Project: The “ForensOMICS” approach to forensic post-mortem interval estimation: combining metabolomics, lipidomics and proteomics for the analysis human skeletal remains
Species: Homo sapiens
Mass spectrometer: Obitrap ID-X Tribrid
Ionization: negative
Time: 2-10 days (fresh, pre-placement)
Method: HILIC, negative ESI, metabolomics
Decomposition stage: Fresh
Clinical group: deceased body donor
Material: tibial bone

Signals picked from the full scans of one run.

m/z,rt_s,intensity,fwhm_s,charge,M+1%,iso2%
511.215,98,8.8e4,6,-,-,-
627.309,98,7.8e4,9,-,-,-
665.291,98,7.5e4,3,-,-,-
613.298,98,7.2e4,7,-,-,-
545.386,98,7.1e4,2,-,-,-
1027.487,98,7.0e4,5,-,-,-
561.381,98,6.9e4,2,-,-,-
681.319,98,6.7e4,5,-,-,-
570.251,98,6.6e4,2,-,-,-
607.284,98,6.4e4,6,-,-,-
630.285,98,6.0e4,4,-,-,-
389.195,98,6.0e4,4,-,-,-
712.326,98,5.6e4,2,-,-,-
659.400,98,4.9e4,4,-,-,-
833.415,98,4.9e4,3,-,-,-
750.343,98,4.7e4,3,-,-,-
373.185,98,3.9e4,7,-,-,-
573.362,98,1.8e5,3,-,-,-
695.242,98,1.7e5,4,1,43,-
598.015,98,1.7e5,4,-,-,-
610.282,98,1.3e5,4,-,-,-
568.272,98,1.3e5,6,-,-,-
525.302,98,1.3e5,4,-,-,-
639.309,98,1.1e5,6,-,-,-
415.232,98,1.1e5,5,-,-,-
481.204,98,9.1e4,6,-,-,-
695.335,98,8.8e4,7,-,-,-
513.230,98,8.6e4,9,-,-,-
556.273,98,8.6e4,8,-,-,-
525.230,98,8.4e4,6,-,-,-
542.258,98,8.4e4,8,-,-,-
427.230,98,8.4e4,10,-,-,-
608.259,98,8.3e4,4,-,-,-
548.018,98,8.2e4,2,-,-,-
598.283,98,7.9e4,6,-,-,-
407.205,98,7.9e4,8,-,-,-
710.347,98,7.7e4,6,-,-,-
381.190,98,7.7e4,5,-,-,-
572.267,98,7.7e4,6,-,-,-
582.250,98,7.4e4,6,-,-,-
